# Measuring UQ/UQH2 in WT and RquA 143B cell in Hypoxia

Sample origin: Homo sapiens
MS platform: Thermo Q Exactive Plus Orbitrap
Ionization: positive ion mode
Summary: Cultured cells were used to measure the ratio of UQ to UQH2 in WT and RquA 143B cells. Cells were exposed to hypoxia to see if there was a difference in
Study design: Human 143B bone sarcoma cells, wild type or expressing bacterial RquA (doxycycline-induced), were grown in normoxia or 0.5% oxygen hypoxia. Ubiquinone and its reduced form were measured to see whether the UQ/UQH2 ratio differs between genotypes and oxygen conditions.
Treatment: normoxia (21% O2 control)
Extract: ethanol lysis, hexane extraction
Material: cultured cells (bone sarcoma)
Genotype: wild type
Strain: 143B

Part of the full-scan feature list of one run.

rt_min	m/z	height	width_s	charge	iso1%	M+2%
9.30	980.277	1.8e5	19	-	-	-
9.45	748.561	2.1e5	8	-	-	-
9.70	822.542	2.3e5	1	-	-	-
9.70	856.589	2.3e5	1	1	52	66
9.70	824.556	5.4e5	2	1	57	-
9.70	830.563	2.2e5	1	1	56	-
9.70	799.541	3.7e5	4	-	-	-
9.71	790.538	8.8e6	2	1	53	-
9.71	792.587	3.9e6	4	1	49	-
9.71	808.586	3.2e6	4	1	50	-
9.71	782.573	2.4e6	4	1	42	-
9.71	820.624	2.2e6	4	1	57	62
9.71	836.622	1.3e6	5	1	39	-
9.71	742.567	1.3e6	5	-	-	-
9.71	806.588	1.0e6	3	-	-	-
9.71	775.599	6.1e5	1	-	-	-
9.71	649.517	4.5e5	2	1	36	-
9.71	832.582	4.4e5	1	-	-	-
9.71	714.538	2.6e5	2	-	-	-
9.71	828.477	2.2e5	1	-	-	-
9.71	833.605	1.8e5	1	-	-	-
9.71	796.601	3.7e6	3	1	47	-
9.71	834.603	3.4e6	6	1	54	-
9.71	764.521	3.0e6	2	1	48	-
9.71	722.508	1.7e6	2	1	45	-
9.71	818.608	1.2e6	5	1	55	-
9.71	778.575	9.5e5	3	-	-	-
9.71	860.628	6.3e5	5	1	63	-
9.71	850.646	3.4e5	2	1	58	-
9.71	800.617	2.4e5	3	-	-	-
9.71	623.501	2.2e5	1	1	33	-
9.71	760.585	2.8e7	6	1	45	12
9.71	786.600	2.2e7	5	1	46	12
9.71	758.570	1.3e7	6	1	44	-
9.71	784.586	1.0e7	6	1	48	-
9.71	740.524	5.6e6	3	1	47	-
9.71	780.590	4.3e6	3	1	52	-
9.71	770.606	2.8e6	5	1	42	-
9.71	774.606	1.8e6	2	-	-	-
9.71	752.557	8.8e5	3	-	-	-
9.71	728.557	5.6e5	3	1	49	-
9.71	862.645	5.0e5	1	-	-	-
9.71	779.569	4.9e5	3	-	-	-
9.71	805.587	4.4e5	2	-	-	-
9.71	789.634	4.0e5	2	-	-	-
9.71	788.016	3.7e5	1	-	-	-
9.71	818.051	2.1e5	2	-	-	-
9.71	746.571	3.2e7	3	1	46	-
9.71	748.526	9.0e6	4	1	47	-
9.71	733.558	4.6e6	6	-	-	-
9.71	605.548	2.7e6	3	-	-	-
9.71	754.573	2.3e6	2	1	48	29
9.71	730.576	7.3e5	3	1	49	-
9.71	702.545	5.1e5	3	-	-	-
9.71	816.569	4.7e5	2	-	-	-
9.71	801.045	4.5e5	1	2	94	-
9.71	832.599	4.3e5	1	-	-	-
9.71	794.040	3.8e5	3	-	-	-
9.71	798.019	2.9e5	2	-	-	-
9.71	830.576	2.8e5	2	-	-	-
9.71	814.561	2.7e5	4	-	-	-
9.71	803.040	2.2e5	1	-	-	-
9.71	725.534	2.2e5	1	1	62	-
9.71	796.042	4.2e5	2	-	-	-
9.71	901.509	3.0e5	3	1	60	-
9.71	806.053	2.9e5	2	-	-	-
9.71	815.074	2.7e5	1	-	-	-
9.71	746.293	2.3e5	3	-	-	-
9.72	813.689	5.6e6	5	1	51	15
9.72	703.575	4.2e6	8	1	47	-
9.72	847.456	5.1e5	1	-	-	-
9.72	804.027	2.8e5	1	-	-	-
9.72	755.022	2.5e5	3	-	-	-
9.72	777.015	2.4e5	1	-	-	-
9.72	607.570	2.4e5	2	-	-	-
9.72	760.301	2.0e5	5	-	-	-
9.72	738.526	1.9e5	3	-	-	-
9.72	807.592	5.5e5	3	-	-	-
9.72	849.485	4.6e5	2	1	72	51
9.72	888.511	4.0e5	2	-	-	-
9.72	817.556	3.8e5	1	-	-	-
9.72	800.043	3.3e5	3	-	-	-
9.72	890.520	3.0e5	2	1	65	31
9.72	853.488	2.8e5	2	-	-	-
9.72	772.007	2.4e5	2	-	-	-
9.72	810.063	2.2e5	2	-	-	-
9.72	606.551	1.1e6	3	-	-	-
9.72	802.499	7.4e5	2	-	-	-
9.72	795.041	6.1e5	2	-	-	-
9.72	781.035	4.4e5	3	-	-	-
9.72	802.058	4.4e5	3	-	-	-
9.72	786.033	3.9e5	3	-	-	-
9.72	768.028	3.7e5	3	-	-	-
9.72	842.474	3.3e5	2	-	-	-
9.72	846.466	3.0e5	1	-	-	-
9.72	876.509	2.8e5	2	-	-	-
9.72	779.028	2.6e5	2	-	-	-
9.72	829.479	2.5e5	1	-	-	-
9.72	819.061	2.4e5	2	-	-	-
9.72	927.525	2.3e5	3	-	-	-
9.72	828.496	2.2e5	3	-	-	-
9.72	770.027	1.9e5	3	-	-	-
9.72	803.483	1.4e6	2	1	65	-
9.72	775.028	9.2e5	2	2	85	-
9.72	782.034	7.0e5	2	1	58	-
9.72	776.024	6.3e5	2	1	37	34
9.72	788.027	4.8e5	2	-	-	-
9.72	847.465	4.7e5	2	1	79	-
9.72	783.022	4.7e5	1	1	60	-
9.72	789.037	4.7e5	3	-	-	-
9.72	841.481	3.9e5	2	-	-	-
9.72	797.010	3.9e5	2	-	-	-
9.72	837.502	3.7e5	2	-	-	-
9.72	793.039	3.4e5	2	-	-	-
9.72	791.015	2.4e5	2	-	-	-
9.72	875.502	2.4e5	3	-	-	-
9.72	873.495	2.3e5	2	-	-	-
9.72	815.084	2.3e5	2	-	-	-
9.72	835.476	2.1e5	2	-	-	-
9.72	871.512	2.0e5	2	-	-	-
9.72	821.472	1.9e5	1	-	-	-
9.72	776.538	6.7e5	2	-	-	-
9.72	863.501	6.0e5	2	1	70	39
9.72	862.488	4.9e5	2	-	-	-
9.72	753.548	4.8e5	3	-	-	-
9.72	889.520	4.3e5	2	-	-	-
9.72	774.034	3.6e5	3	-	-	-
9.72	792.031	3.6e5	3	-	-	-
9.72	809.086	3.5e5	2	-	-	-
9.72	800.517	2.8e5	1	-	-	-
9.72	799.045	2.8e5	2	-	-	-
9.72	836.495	2.4e5	1	-	-	-
9.72	886.498	2.2e5	3	-	-	-
9.72	833.989	2.1e5	1	-	-	-
9.73	801.052	4.0e5	2	-	-	-
9.73	846.479	3.7e5	1	-	-	-
9.73	837.621	3.4e5	1	-	-	-
9.73	780.037	3.3e5	3	-	-	-
9.73	769.027	3.1e5	3	-	-	-
9.73	800.054	3.0e5	1	-	-	-
9.73	787.036	2.8e5	3	-	-	-
9.73	754.030	2.8e5	2	-	-	-
9.73	832.606	2.6e5	2	-	-	-
9.73	806.063	2.5e5	2	-	-	-
9.73	852.497	2.2e5	2	2	66	-
9.73	861.476	4.1e5	2	-	-	-
9.73	751.540	3.4e5	4	-	-	-
9.73	838.483	3.3e5	2	-	-	-
9.73	887.501	3.2e5	3	-	-	-
9.73	842.987	2.0e5	2	1	80	-
9.73	805.463	5.4e5	2	-	-	-
9.73	757.569	3.0e5	3	-	-	-
9.73	777.557	2.9e5	2	-	-	-
9.73	845.485	2.8e5	2	-	-	-
9.73	843.474	2.6e5	3	-	-	-
9.73	817.572	2.5e5	1	-	-	-
9.73	762.026	2.3e5	3	1	59	-
9.73	821.485	2.1e5	1	-	-	-
9.73	863.001	2.0e5	2	-	-	-
9.73	760.037	2.0e5	3	-	-	-
9.73	833.486	2.0e5	2	-	-	-
9.73	846.000	1.9e5	2	-	-	-
9.73	789.538	3.3e5	2	-	-	-
9.73	761.034	2.9e5	3	-	-	-
9.73	854.496	2.8e5	2	-	-	-
9.73	790.049	2.2e5	3	-	-	-
9.73	879.499	1.9e5	3	1	88	88
9.73	766.539	7.1e6	6	-	-	-
9.73	775.549	6.9e5	1	-	-	-
9.73	823.453	4.4e5	3	-	-	-
9.73	800.525	2.2e5	1	-	-	-
9.73	860.491	2.2e5	2	-	-	-
9.73	868.501	1.8e5	2	2	72	-
9.73	750.533	1.3e6	5	-	-	-
9.73	824.469	3.2e5	2	1	65	51
9.73	822.463	3.2e5	3	-	-	-
9.73	815.560	2.9e5	3	-	-	-
9.73	767.028	2.5e5	2	-	-	-
9.73	855.486	2.4e5	2	2	72	-
9.73	839.493	2.2e5	2	-	-	-
9.73	872.514	2.0e5	2	-	-	-
9.73	874.492	1.9e5	2	-	-	-
9.73	866.493	1.8e5	2	2	68	-
9.74	844.484	2.0e5	2	-	-	-
9.74	767.542	3.6e6	6	-	-	-
9.74	852.487	2.1e5	2	-	-	-
9.74	613.615	2.7e5	2	-	-	-
9.74	663.455	2.4e5	3	-	-	-
9.75	861.648	2.3e5	2	-	-	-
9.75	776.551	2.7e5	2	-	-	-
9.75	789.625	2.7e5	4	-	-	-
9.76	775.587	4.5e5	7	-	-	-
9.77	804.601	2.0e5	4	-	-	-
9.84	850.476	2.3e5	9	-	-	-
9.88	811.617	7.1e5	1	-	-	-
